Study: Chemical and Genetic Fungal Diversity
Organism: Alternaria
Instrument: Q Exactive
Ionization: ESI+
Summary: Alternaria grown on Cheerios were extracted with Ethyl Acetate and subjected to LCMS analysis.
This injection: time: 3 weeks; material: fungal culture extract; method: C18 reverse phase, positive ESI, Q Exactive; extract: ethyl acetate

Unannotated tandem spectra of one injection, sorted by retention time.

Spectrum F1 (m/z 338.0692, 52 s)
- Dominant, over 60%: 273.0195, 285.0193
- Major, 25 to 60%: 240.9670, 303.0298
- Minor, 5 to 25%: 158.0602, 176.0708, 184.1696, 212.9720, 226.9513, 255.0092

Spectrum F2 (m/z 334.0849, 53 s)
- Dominant, over 60%: 288.0530, 293.0583
- Major, 25 to 60%: 270.0424, 311.0689
- Minor, 5 to 25%: 158.9741, 252.0308, 289.0557, 294.0620, 334.0848
- Trace, up to 5%: 271.0454

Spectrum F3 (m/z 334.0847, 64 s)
- Dominant, over 60%: 270.0423, 288.0529, 293.0583
- Minor, 5 to 25%: 158.9739, 252.0306, 289.0559, 294.0623, 311.0688
- Trace, up to 5%: 271.0457, 334.0855

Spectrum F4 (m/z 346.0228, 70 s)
- Dominant, over 60%: 346.0225
- Minor, 5 to 25%: 102.0914, 178.0838
- Trace, up to 5%: 109.1010, 121.0647, 144.0808, 179.0876, 243.0738, 329.1500

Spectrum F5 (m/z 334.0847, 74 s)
- Dominant, over 60%: 270.0424, 288.0530, 293.0583
- Minor, 5 to 25%: 158.9741, 252.0308, 289.0560, 294.0630, 311.0689, 334.0858
- Trace, up to 5%: 271.0445

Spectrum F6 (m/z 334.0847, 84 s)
- Dominant, over 60%: 270.0423, 288.0529, 293.0583
- Minor, 5 to 25%: 158.9740, 252.0309, 294.0630, 311.0688, 334.0846
- Trace, up to 5%: 271.0454, 289.0565

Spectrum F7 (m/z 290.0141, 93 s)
- Dominant, over 60%: 151.0390, 266.9981
- Major, 25 to 60%: 248.9873
- Minor, 5 to 25%: 139.0731, 152.0424, 266.0023, 267.9995, 290.0135
- Trace, up to 5%: 118.0651, 271.0606

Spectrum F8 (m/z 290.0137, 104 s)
- Dominant, over 60%: 151.0391, 266.9981
- Major, 25 to 60%: 248.9874
- Minor, 5 to 25%: 118.0652, 152.0425, 268.0005, 290.0134
- Trace, up to 5%: 245.0805, 266.0024, 271.0597

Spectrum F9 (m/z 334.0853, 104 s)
- Dominant, over 60%: 288.0530, 293.0583
- Major, 25 to 60%: 270.0424, 311.0688
- Minor, 5 to 25%: 158.9740, 183.1493, 252.0309, 294.0625, 299.0347, 334.0863

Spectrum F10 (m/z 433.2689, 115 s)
- Dominant, over 60%: 208.1333
- Major, 25 to 60%: 272.0810
- Minor, 5 to 25%: 121.0282, 165.0918, 209.1371, 226.1438, 290.0918, 393.1685
- Trace, up to 5%: 273.0838, 393.2977

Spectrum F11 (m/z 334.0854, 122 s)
- Dominant, over 60%: 270.0424, 288.0530, 293.0584
- Major, 25 to 60%: 183.1493
- Minor, 5 to 25%: 140.1071, 158.9740, 209.1650, 252.0309, 294.0626, 311.0689

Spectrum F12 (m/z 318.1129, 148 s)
- Dominant, over 60%: 272.0808
- Major, 25 to 60%: 254.0701
- Minor, 5 to 25%: 102.0914, 208.1529, 236.0588, 258.1125, 278.0491, 290.0915, 295.0966, 300.1223

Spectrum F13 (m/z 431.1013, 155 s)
- Dominant, over 60%: 253.0385, 271.0491
- Major, 25 to 60%: 431.1013
- Minor, 5 to 25%: 235.0271, 254.0420, 272.0531, 276.0544
- Trace, up to 5%: 197.0813, 201.0436, 209.0486

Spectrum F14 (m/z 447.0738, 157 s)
- Dominant, over 60%: 269.0109, 447.0733
- Major, 25 to 60%: 287.0211
- Minor, 5 to 25%: 168.9948, 250.9996, 268.0022, 270.0144, 286.0131, 292.0269, 377.0681

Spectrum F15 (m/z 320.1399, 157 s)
- Dominant, over 60%: 158.0248
- Minor, 5 to 25%: 139.0753, 193.0498, 197.0812, 320.1413
- Trace, up to 5%: 120.0810, 151.0732, 157.0168, 183.1017, 191.0704

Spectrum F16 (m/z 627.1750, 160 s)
- Dominant, over 60%: 253.0387, 271.0493, 431.1021
- Minor, 5 to 25%: 235.0275, 254.0422, 276.0548, 432.1101, 432.1320
- Trace, up to 5%: 272.0567, 272.0809

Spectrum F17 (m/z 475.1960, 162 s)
- Dominant, over 60%: 241.0950
- Major, 25 to 60%: 257.0901
- Minor, 5 to 25%: 198.0527, 237.0436, 242.0985, 253.0388, 271.0492, 297.0597, 359.1245, 430.0966

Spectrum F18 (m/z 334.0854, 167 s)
- Dominant, over 60%: 288.0530, 293.0585
- Major, 25 to 60%: 269.0108, 270.0419
- Minor, 5 to 25%: 137.0578, 140.1072, 219.0122, 287.0218, 292.0270, 311.0689

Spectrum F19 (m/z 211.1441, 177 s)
- Dominant, over 60%: 70.0652, 86.0964
- Major, 25 to 60%: 57.0702, 165.1022, 168.1384, 194.1211
- Minor, 5 to 25%: 98.0601, 166.1249, 170.0813, 183.1523

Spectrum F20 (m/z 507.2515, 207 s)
- Dominant, over 60%: 249.1072
- Major, 25 to 60%: 507.2518
- Minor, 5 to 25%: 281.1334, 337.1595
- Trace, up to 5%: 144.0810, 250.1099, 260.0913, 276.0507, 293.1334, 325.1593

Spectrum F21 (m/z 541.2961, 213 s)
- Dominant, over 60%: 177.0884, 195.0990, 207.0990, 283.1514
- Major, 25 to 60%: 151.0728, 165.0884
- Minor, 5 to 25%: 163.0726, 239.1253, 301.1618, 315.1781

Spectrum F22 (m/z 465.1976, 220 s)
- Dominant, over 60%: 378.1533
- Major, 25 to 60%: 243.0878, 244.0952, 405.1769
- Minor, 5 to 25%: 208.1334, 379.1590, 447.2491, 465.1931
- Trace, up to 5%: 406.1800, 421.1714

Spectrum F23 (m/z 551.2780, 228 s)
- Dominant, over 60%: 337.1594
- Major, 25 to 60%: 249.1071, 293.1333, 325.1593, 551.2781
- Minor, 5 to 25%: 205.0809, 237.1070, 338.1621, 369.1854
- Trace, up to 5%: 519.2509

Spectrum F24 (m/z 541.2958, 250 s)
- Dominant, over 60%: 177.0884, 207.0990, 283.1515
- Minor, 5 to 25%: 165.0885, 195.0991, 253.1409, 301.1620
- Trace, up to 5%: 208.1024, 269.1357, 315.1776

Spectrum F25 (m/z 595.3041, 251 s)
- Dominant, over 60%: 337.1595
- Major, 25 to 60%: 249.1072, 369.1856, 595.3038
- Minor, 5 to 25%: 338.1624
- Trace, up to 5%: 370.1881

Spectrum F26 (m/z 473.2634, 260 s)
- Dominant, over 60%: 163.0728, 195.0992
- Major, 25 to 60%: 377.1834
- Minor, 5 to 25%: 214.1228, 215.1178, 226.1229, 227.1179
- Trace, up to 5%: 242.1178, 260.1280, 378.1864

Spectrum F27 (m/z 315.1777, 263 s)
- Dominant, over 60%: 177.0885
- Major, 25 to 60%: 207.0991
- Minor, 5 to 25%: 105.0700, 149.0598, 253.1410, 283.1516
- Trace, up to 5%: 178.0926, 240.1386, 256.1333, 274.1439

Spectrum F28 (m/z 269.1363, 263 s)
- Dominant, over 60%: 163.0728, 177.0885
- Minor, 5 to 25%: 189.1388, 207.0991
- Trace, up to 5%: 81.0700, 164.0772, 178.0925, 194.1905, 213.1640, 251.1164

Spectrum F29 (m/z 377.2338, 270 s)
- Dominant, over 60%: 177.0885, 207.0990, 377.2300
- Major, 25 to 60%: 163.0728, 283.1516
- Minor, 5 to 25%: 227.1180, 239.1253, 269.1358, 315.2295, 359.2195

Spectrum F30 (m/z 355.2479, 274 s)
- Dominant, over 60%: 355.2452
- Major, 25 to 60%: 81.0700, 95.0856, 105.0700, 107.0856, 109.1013, 121.1013, 133.1013, 135.1170, 203.0706

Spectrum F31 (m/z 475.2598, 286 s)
- Dominant, over 60%: 226.1228, 244.1334
- Major, 25 to 60%: 105.0700, 214.1228
- Minor, 5 to 25%: 227.1259, 245.1367, 273.1963, 439.2373
- Trace, up to 5%: 215.1268, 457.2082

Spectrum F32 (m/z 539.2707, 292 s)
- Dominant, over 60%: 539.2705
- Minor, 5 to 25%: 261.1072, 337.1594
- Trace, up to 5%: 177.0885, 225.0999, 293.1337, 305.1334, 338.1626, 431.1911, 507.2433

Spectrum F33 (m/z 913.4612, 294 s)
- Dominant, over 60%: 468.2256
- Minor, 5 to 25%: 347.1364, 450.2151, 469.2287
- Trace, up to 5%: 225.0999, 335.1517, 451.2182

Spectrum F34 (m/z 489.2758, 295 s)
- Dominant, over 60%: 258.1491
- Major, 25 to 60%: 214.1228, 240.1385, 392.0667, 448.1290
- Minor, 5 to 25%: 105.0699, 259.1527
- Trace, up to 5%: 241.1416, 336.0038, 393.0688

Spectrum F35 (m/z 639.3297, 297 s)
- Dominant, over 60%: 325.1595, 337.1595
- Major, 25 to 60%: 293.1334, 639.3303
- Minor, 5 to 25%: 338.1620
- Trace, up to 5%: 217.0809, 261.1071, 294.1360, 326.1619, 408.1799

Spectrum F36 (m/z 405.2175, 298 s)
- Dominant, over 60%: 244.1333
- Major, 25 to 60%: 202.1228
- Minor, 5 to 25%: 105.0699, 174.0915, 177.0885, 203.1265, 226.1227, 245.1366, 251.1253
- Trace, up to 5%: 182.0815

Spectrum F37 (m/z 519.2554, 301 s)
- Dominant, over 60%: 519.2540
- Minor, 5 to 25%: 422.2122, 455.2014
- Trace, up to 5%: 163.0727, 177.0884, 207.0990, 227.1180, 228.1214, 381.1862, 423.1685

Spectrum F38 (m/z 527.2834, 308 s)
- Dominant, over 60%: 177.0884, 207.0990
- Major, 25 to 60%: 163.0728, 283.1515, 325.1406
- Minor, 5 to 25%: 253.1407, 327.1566, 357.1668, 369.1669, 401.1931

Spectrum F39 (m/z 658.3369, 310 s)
- Dominant, over 60%: 658.3365
- Major, 25 to 60%: 220.1333
- Minor, 5 to 25%: 237.0997, 444.2257, 456.2259
- Trace, up to 5%: 177.0885, 221.1368, 371.1724, 439.2097, 457.2290

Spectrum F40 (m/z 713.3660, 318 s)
- Dominant, over 60%: 337.1594, 651.3292
- Major, 25 to 60%: 369.1855, 683.3542
- Minor, 5 to 25%: 177.0884, 207.0990, 261.1070, 338.1624, 413.2117, 652.3315

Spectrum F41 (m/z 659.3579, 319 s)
- Dominant, over 60%: 177.0884, 207.0990
- Major, 25 to 60%: 283.1515
- Minor, 5 to 25%: 163.0727, 239.1251, 253.1410, 269.1359, 301.1620
- Trace, up to 5%: 208.1022, 237.1098

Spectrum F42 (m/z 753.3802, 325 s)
- Dominant, over 60%: 337.1596, 753.3789
- Minor, 5 to 25%: 177.0884, 207.0991, 229.1338, 283.1510, 338.1631, 439.2105, 539.2699, 551.2714

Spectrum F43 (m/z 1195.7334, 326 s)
- Dominant, over 60%: 602.3525, 616.3671
- Minor, 5 to 25%: 603.3559, 617.3702
- Trace, up to 5%: 588.3730

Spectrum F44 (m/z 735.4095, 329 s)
- Dominant, over 60%: 177.0883, 207.0990
- Major, 25 to 60%: 283.1515
- Minor, 5 to 25%: 223.1304, 253.1410, 269.1904, 301.1618, 329.1932, 377.2145, 429.2990

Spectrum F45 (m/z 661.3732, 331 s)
- Dominant, over 60%: 177.0883, 207.0990, 283.1514
- Minor, 5 to 25%: 253.1409, 269.1356, 301.1619, 315.1775
- Trace, up to 5%: 163.0726, 208.1023, 284.1541

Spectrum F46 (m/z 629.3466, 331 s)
- Dominant, over 60%: 177.0884, 207.0990, 283.1514
- Minor, 5 to 25%: 208.1024, 253.1409, 301.1619
- Trace, up to 5%: 178.0926, 269.1357, 284.1543, 315.1775

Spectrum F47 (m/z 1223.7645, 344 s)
- Dominant, over 60%: 616.3668
- Major, 25 to 60%: 630.3819
- Minor, 5 to 25%: 617.3698, 631.3851
- Trace, up to 5%: 360.2253, 588.3732

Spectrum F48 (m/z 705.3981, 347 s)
- Dominant, over 60%: 177.0884, 207.0990, 283.1515
- Minor, 5 to 25%: 208.1025, 253.1408, 301.1620, 377.2145
- Trace, up to 5%: 269.1356, 284.1545, 359.2030

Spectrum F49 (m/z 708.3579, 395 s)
- Dominant, over 60%: 361.2373
- Minor, 5 to 25%: 167.0340, 169.0496, 343.2268, 362.2406
- Trace, up to 5%: 149.0598, 151.0390, 163.0754, 177.0548, 207.0654

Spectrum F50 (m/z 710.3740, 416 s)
- Dominant, over 60%: 363.2531
- Major, 25 to 60%: 347.2580
- Minor, 5 to 25%: 139.0391, 167.0339, 348.2617, 364.2566
- Trace, up to 5%: 123.0442, 165.0548, 177.0546, 179.0704

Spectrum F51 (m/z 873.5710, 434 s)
- Dominant, over 60%: 347.2580
- Minor, 5 to 25%: 123.0441, 149.0598, 198.1126, 348.2613, 509.3114
- Trace, up to 5%: 161.0598, 163.0754, 175.0755, 319.2631

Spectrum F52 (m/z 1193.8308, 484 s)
- Dominant, over 60%: 210.1488
- Major, 25 to 60%: 228.1593, 682.4618
- Minor, 5 to 25%: 100.1120, 200.1645, 211.1521, 328.2115, 455.3111, 555.3632
- Trace, up to 5%: 683.4655

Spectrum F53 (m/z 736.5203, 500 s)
- Dominant, over 60%: 309.2789
- Major, 25 to 60%: 184.0735
- Minor, 5 to 25%: 89.0597, 185.0770, 310.2823
- Trace, up to 5%: 86.0965, 87.0441, 99.0441, 111.0441, 133.0860

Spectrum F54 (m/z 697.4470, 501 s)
- Dominant, over 60%: 697.4485
- Minor, 5 to 25%: 100.1121, 210.1489, 224.1645, 228.1595
- Trace, up to 5%: 200.1646, 211.1523, 242.1750, 306.2789, 342.2269

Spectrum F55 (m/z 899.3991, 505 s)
- Dominant, over 60%: 465.1318, 609.2614, 680.3109
- Major, 25 to 60%: 412.1568, 637.2927
- Minor, 5 to 25%: 438.1445, 466.1351, 610.2645, 681.3138, 899.3868

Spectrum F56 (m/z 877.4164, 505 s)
- Dominant, over 60%: 465.1320, 609.2610, 680.3108
- Major, 25 to 60%: 392.0661, 438.1446, 448.1290, 662.3011, 681.3141
- Minor, 5 to 25%: 412.1570, 483.2068

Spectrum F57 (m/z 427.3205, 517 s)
- Dominant, over 60%: 69.0700
- Major, 25 to 60%: 81.0699, 83.0855, 95.0856, 195.0651, 214.1069, 241.0707, 349.2522, 367.2626
- Minor, 5 to 25%: 57.0702

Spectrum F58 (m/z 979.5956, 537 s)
- Dominant, over 60%: 979.5950
- Major, 25 to 60%: 537.3035, 699.3546
- Minor, 5 to 25%: 538.3069, 700.3581, 817.5429
- Trace, up to 5%: 347.0942, 365.1052, 421.1310, 818.5457

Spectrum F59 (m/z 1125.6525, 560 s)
- Dominant, over 60%: 1125.6545
- Major, 25 to 60%: 845.4117
- Minor, 5 to 25%: 521.3087, 846.4154
- Trace, up to 5%: 85.0272, 347.0948, 509.1479, 567.1888, 683.3592, 801.5472

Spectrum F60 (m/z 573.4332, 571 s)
- Dominant, over 60%: 177.0884, 207.0990
- Minor, 5 to 25%: 253.1409, 270.2794, 283.1514, 329.1931, 465.3545
- Trace, up to 5%: 178.0925, 277.2163, 301.1621
